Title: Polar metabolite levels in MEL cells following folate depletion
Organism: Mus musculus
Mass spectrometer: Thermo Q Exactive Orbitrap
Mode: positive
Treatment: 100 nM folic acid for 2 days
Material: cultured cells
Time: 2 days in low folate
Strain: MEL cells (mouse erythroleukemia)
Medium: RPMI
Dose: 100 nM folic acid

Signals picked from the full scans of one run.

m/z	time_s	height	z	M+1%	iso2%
366.821	1178	6.6e5	-	-	-
328.865	1178	4.5e5	-	-	-
444.770	1178	2.4e5	-	-	-
512.804	1178	1.5e5	-	-	-
202.892	1179	7.0e5	-	-	-
590.778	1179	3.1e5	-	-	-
80.954	1179	3.0e5	-	-	-
244.883	1179	2.4e5	-	-	-
526.716	1179	2.1e5	-	-	-
234.869	1179	2.0e5	-	-	-
156.945	1179	1.9e5	-	-	-
628.734	1179	1.9e5	-	-	-
368.819	1179	1.6e5	-	-	-
306.883	1179	1.3e5	-	-	-
612.760	1179	1.2e5	-	-	-
592.776	1179	8.8e4	-	-	-
550.759	1179	8.7e4	-	-	-
406.840	1179	8.2e4	-	-	-
712.715	1179	7.9e4	-	-	-
286.835	1179	7.8e4	-	-	-
446.768	1179	7.5e4	-	-	-
304.862	1179	7.3e4	-	-	-
284.196	1179	7.1e4	-	-	-
404.777	1179	5.1e5	1	3	37
466.778	1179	2.6e5	-	-	-
488.760	1179	1.4e5	-	-	-
462.742	1179	8.8e4	-	-	-
528.714	1179	7.8e4	-	-	-
468.776	1179	7.4e4	-	-	-
344.839	1180	6.8e5	1	1	24
528.778	1180	2.3e5	-	-	-
238.891	1180	2.0e5	-	-	-
504.734	1180	1.7e5	-	-	-
446.793	1180	1.6e5	-	-	-
164.897	1180	1.6e5	-	-	-
566.733	1180	1.4e5	-	-	-
506.796	1180	1.1e5	-	-	-
650.715	1180	1.1e5	-	-	-
728.690	1180	1.1e5	-	-	-
147.168	1180	9.5e4	-	-	-
506.732	1180	7.7e4	-	-	-
530.776	1180	7.2e4	-	-	-
630.732	1180	7.1e4	-	-	-
542.690	1181	1.8e5	-	-	-
161.904	1182	3.5e5	-	-	-
460.745	1182	2.1e5	-	-	-
176.882	1182	1.6e5	-	-	-
666.689	1182	1.3e5	-	-	-
766.645	1182	1.3e5	-	-	-
746.662	1182	9.2e4	-	-	-
544.688	1182	8.8e4	-	-	-
163.903	1182	8.5e4	-	-	-
568.732	1182	7.2e4	-	-	-
322.857	1183	6.0e5	1	5	-
420.751	1183	5.6e5	1	3	40
444.795	1183	5.1e5	1	3	-
482.752	1183	4.1e5	1	3	32
544.752	1183	3.9e5	1	5	31
340.803	1183	3.4e5	-	-	-
520.708	1183	2.6e5	1	3	61
558.663	1183	2.4e5	-	-	-
302.809	1183	2.3e5	-	-	-
582.707	1183	2.1e5	-	-	-
162.905	1183	1.9e5	-	-	-
682.663	1183	1.8e5	-	-	-
316.814	1183	1.7e5	-	-	-
476.718	1183	1.7e5	-	-	-
608.750	1183	1.6e5	-	-	-
646.705	1183	1.4e5	-	-	-
620.662	1183	1.3e5	-	-	-
220.864	1183	1.2e5	-	-	-
684.662	1183	1.1e5	-	-	-
176.938	1183	9.9e4	-	-	-
584.705	1183	9.0e4	-	-	-
372.780	1183	8.0e4	-	-	-
178.864	1183	7.2e4	-	-	-
176.867	1185	4.7e5	-	-	-
606.752	1185	4.4e5	-	-	-
624.724	1185	4.3e5	-	-	-
262.855	1185	3.6e5	-	-	-
644.708	1185	2.8e5	-	-	-
422.813	1185	2.8e5	-	-	-
160.896	1185	1.9e5	-	-	-
744.663	1185	1.7e5	-	-	-
782.618	1185	1.7e5	-	-	-
560.662	1185	1.4e5	-	-	-
176.812	1185	1.2e5	-	-	-
320.836	1185	1.1e5	-	-	-
784.617	1185	1.1e5	-	-	-
232.040	1185	1.1e5	-	-	-
720.618	1185	1.1e5	-	-	-
478.716	1185	1.1e5	-	-	-
198.923	1185	9.3e4	-	-	-
184.073	1185	8.4e4	-	-	-
176.862	1185	8.3e4	-	-	-
882.572	1185	7.0e4	-	-	-
400.767	1185	5.8e5	1	2	-
178.870	1186	2.6e5	-	-	-
176.864	1186	2.3e5	-	-	-
600.679	1186	1.8e5	-	-	-
